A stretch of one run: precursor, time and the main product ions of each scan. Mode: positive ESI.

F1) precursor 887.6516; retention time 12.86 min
146.118:11 531.241:13 533.268:8 550.255:5 569.283:5 581.261:5 591.260:33 592.266:9 593.262:6 608.267:9 609.266:37 610.179:8 610.279:15 611.272:11 775.540:10 776.540:5 853.620:5 871.539:11 884.513:6 884.740:7 885.571:12 887.657:100

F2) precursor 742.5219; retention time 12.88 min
205.084:12 223.098:11 233.082:10 236.151:11 251.092:100 269.102:24 308.151:10 488.399:19 518.286:12 553.371:11 572.397:13 575.363:14 630.403:23 631.414:12 632.410:15 635.377:11 684.517:9 687.480:24 738.618:18 739.632:17 740.639:36 742.526:94

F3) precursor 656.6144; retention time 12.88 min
174.144:7 266.280:7 300.296:5 305.220:7 653.438:7 653.504:9 654.501:8 654.555:8 654.602:8 656.623:100

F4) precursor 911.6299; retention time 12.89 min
387.231:24 477.321:54 480.246:19 503.246:25 552.269:22 565.248:56 572.403:23 579.259:52 580.267:23 591.267:26 592.267:18 606.243:38 607.256:39 608.265:20 639.285:70 747.510:20 799.544:35 858.559:19 885.551:32 907.691:24 909.617:23 911.640:100

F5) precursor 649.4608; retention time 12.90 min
195.065:20 213.076:40 252.267:10 264.271:40 265.270:15 282.280:8 347.178:15 423.200:13 425.214:9 477.319:19 478.323:7 535.325:17 536.328:9 537.343:16 538.347:9 589.443:16 590.451:12 632.636:20 633.636:11 647.452:89 647.545:9 649.463:100

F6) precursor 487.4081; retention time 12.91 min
485.271:5 485.353:20 487.412:100

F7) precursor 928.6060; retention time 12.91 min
121.082:8 224.142:12 308.160:10 326.181:12 344.186:14 346.166:12 354.181:12 372.181:27 373.179:11 390.191:19 391.192:17 461.313:8 553.370:8 652.255:8 816.496:8 819.516:9 868.587:26 869.614:13 925.529:13 926.536:13 926.657:18 928.614:100

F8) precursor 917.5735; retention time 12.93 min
503.239:15 520.249:7 521.249:10 548.238:8 552.273:16 555.287:7 565.240:25 579.258:43 580.262:16 606.243:8 607.254:38 608.256:17 639.282:35 640.281:18 642.306:10 799.551:11 858.568:6 885.550:19 886.552:11 914.516:8 915.614:8 917.576:100

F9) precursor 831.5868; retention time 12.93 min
109.077:4 122.097:5 249.110:5 259.098:7 277.105:12 295.120:11 296.124:10 311.290:4 328.151:5 334.163:12 352.173:7 407.243:6 572.488:6 598.406:6 607.339:6 719.474:10 720.476:10 768.519:4 770.554:8 828.554:5 829.583:9 831.592:100

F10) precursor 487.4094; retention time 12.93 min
476.384:7 485.348:15 485.380:8 487.411:100

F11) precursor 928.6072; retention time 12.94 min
248.159:8 271.131:7 318.139:6 318.175:6 326.174:5 344.184:17 351.238:5 372.177:13 373.181:8 390.191:11 391.194:6 695.434:7 753.350:6 756.464:17 816.491:6 816.557:6 868.584:7 869.583:8 924.688:6 925.693:9 926.665:24 928.608:100

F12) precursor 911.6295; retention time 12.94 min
305.097:29 333.095:27 341.216:29 348.155:29 351.102:27 415.221:44 433.240:37 477.322:41 503.245:30 521.247:44 552.276:35 565.249:32 579.252:68 580.256:29 606.242:27 607.250:68 639.274:92 795.593:26 799.539:49 885.570:54 908.707:29 911.625:100

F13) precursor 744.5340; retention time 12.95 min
187.074:13 189.089:9 205.086:12 223.096:13 233.081:30 251.091:52 269.103:50 308.148:15 403.211:7 515.331:10 572.392:12 575.356:20 632.410:10 635.376:8 684.516:14 685.516:11 687.477:21 688.488:10 709.382:63 741.631:8 742.525:12 744.536:100

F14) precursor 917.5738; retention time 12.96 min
503.243:15 521.255:7 547.235:8 552.267:14 553.272:7 565.245:27 566.250:9 579.259:25 580.269:10 582.279:10 591.258:9 606.245:8 607.252:24 609.259:7 639.280:35 640.283:8 641.276:8 799.557:10 885.547:16 914.656:7 915.595:8 917.578:100

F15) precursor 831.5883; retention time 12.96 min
131.067:3 277.108:5 288.159:3 295.116:6 334.163:5 478.351:3 479.319:3 496.361:5 572.485:4 573.487:4 596.387:3 607.340:3 656.415:4 719.466:11 720.473:6 770.558:3 771.554:6 773.511:3 828.562:8 829.477:3 829.594:20 831.592:100

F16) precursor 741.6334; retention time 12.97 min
144.102:31 233.081:48 236.151:81 244.129:36 251.092:73 262.143:47 269.103:50 290.138:37 308.150:34 309.156:32 381.235:36 474.375:52 488.397:77 502.407:44 572.387:67 632.413:51 684.519:100 737.604:87 738.622:72 739.556:32 739.619:53 741.631:76

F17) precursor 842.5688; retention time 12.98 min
121.102:4 122.099:4 254.158:4 282.148:7 300.164:7 311.150:4 318.170:11 328.152:8 346.166:19 347.169:5 364.173:5 365.179:4 494.342:4 503.243:6 565.251:14 586.515:5 610.407:4 670.431:10 782.553:10 783.557:9 840.656:5 842.577:100

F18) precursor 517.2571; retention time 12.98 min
383.136:3 445.212:3 460.222:4 470.213:3 488.219:20 489.219:3 489.248:4 490.254:5 502.237:9 503.222:3 514.420:4 515.353:18 517.260:100

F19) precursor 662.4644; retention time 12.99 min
179.073:11 207.062:7 225.075:17 226.080:10 233.124:7 325.089:8 377.195:8 419.206:13 420.201:7 437.212:22 438.216:6 477.323:8 489.316:8 490.313:7 549.339:44 550.344:10 551.339:7 602.433:7 659.483:17 660.474:14 660.540:9 662.464:100

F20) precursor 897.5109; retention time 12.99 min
362.164:15 503.244:33 521.260:20 533.250:15 537.249:33 538.257:89 547.236:14 563.218:15 565.245:100 566.251:21 581.276:30 592.268:13 593.276:23 606.245:17 607.254:33 622.247:18 623.244:24 625.263:79 661.557:14 885.551:33 895.676:13 897.510:16

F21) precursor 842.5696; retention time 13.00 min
122.097:4 236.147:4 290.169:3 300.159:9 310.155:3 318.175:12 328.154:10 346.165:27 347.162:4 364.176:11 499.279:3 503.239:4 565.250:5 586.499:4 670.425:6 671.428:3 722.542:7 730.452:4 782.551:13 783.557:5 839.633:3 842.572:100

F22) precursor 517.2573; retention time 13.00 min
432.203:4 461.275:6 462.232:3 471.211:4 472.204:4 488.225:12 489.221:8 489.267:7 490.225:5 490.281:5 501.225:5 502.243:5 503.247:3 507.590:4 515.356:21 515.429:4 517.260:100

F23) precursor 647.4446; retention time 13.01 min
129.105:15 172.102:8 193.048:9 211.060:15 235.054:5 264.269:25 265.271:6 282.278:12 333.161:8 363.251:12 368.389:5 376.389:17 442.288:5 475.299:8 535.317:5 577.476:6 589.446:6 632.632:33 644.463:6 645.502:59 647.444:100

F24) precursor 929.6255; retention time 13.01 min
305.102:13 308.168:12 323.115:40 324.109:12 326.170:15 341.126:15 372.183:27 390.181:17 450.230:12 501.308:12 563.379:12 651.272:12 808.562:12 847.639:18 869.615:18 870.620:24 925.547:12 926.535:11 926.670:47 927.555:16 927.668:29 929.635:100

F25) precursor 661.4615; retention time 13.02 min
133.065:1 151.074:1 179.070:3 197.081:2 207.065:6 225.076:16 226.080:3 325.089:1 377.194:3 419.205:2 437.214:6 489.318:5 547.374:2 549.339:12 550.340:5 551.349:1 601.441:5 602.451:3 657.617:1 658.497:5 659.499:5 661.465:100

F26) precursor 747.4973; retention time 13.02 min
205.087:4 223.094:4 233.085:6 236.148:4 251.091:31 252.096:4 269.101:4 308.149:4 463.232:4 572.389:5 575.362:7 632.404:4 684.522:6 687.481:6 693.344:6 709.380:100 710.384:50 711.378:32 712.379:4 744.536:34 745.542:23 747.500:65

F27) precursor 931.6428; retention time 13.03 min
305.101:10 323.116:11 351.224:8 372.175:8 373.187:7 390.190:15 502.329:8 523.240:9 641.222:8 657.268:9 659.224:12 762.510:8 816.557:9 869.616:15 870.653:9 871.632:10 872.633:9 927.663:12 928.619:29 928.678:31 929.629:47 931.642:100

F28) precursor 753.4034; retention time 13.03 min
236.151:5 401.198:3 468.366:3 488.397:7 498.377:3 500.395:11 653.314:3 693.347:9 694.348:5 695.348:6 696.362:3 709.379:100 710.385:63 711.379:93 711.473:3 712.382:29 713.385:6 749.503:6 750.515:6 750.549:7 750.623:19 751.625:8

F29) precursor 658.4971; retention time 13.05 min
133.065:10 161.061:10 179.071:20 189.053:12 197.082:10 207.064:33 225.076:100 226.078:12 243.089:7 355.210:10 377.191:19 437.217:13 489.318:37 490.322:10 546.380:10 549.340:55 550.342:11 601.443:39 602.448:12 656.489:20 656.617:21 658.501:49

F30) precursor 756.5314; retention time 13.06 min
118.123:8 122.098:9 228.141:7 256.133:11 302.137:14 319.173:7 320.151:23 472.260:11 584.394:14 585.401:8 644.405:12 645.411:8 646.411:10 696.520:18 697.513:12 711.379:17 713.382:9 752.641:9 753.583:8 753.638:8 754.624:15 756.536:100

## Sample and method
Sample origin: Cyanobacteria
Instrument: maXis
Preparation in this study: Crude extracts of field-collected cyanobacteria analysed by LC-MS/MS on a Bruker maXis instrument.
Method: maXis LC-MS/MS
Material: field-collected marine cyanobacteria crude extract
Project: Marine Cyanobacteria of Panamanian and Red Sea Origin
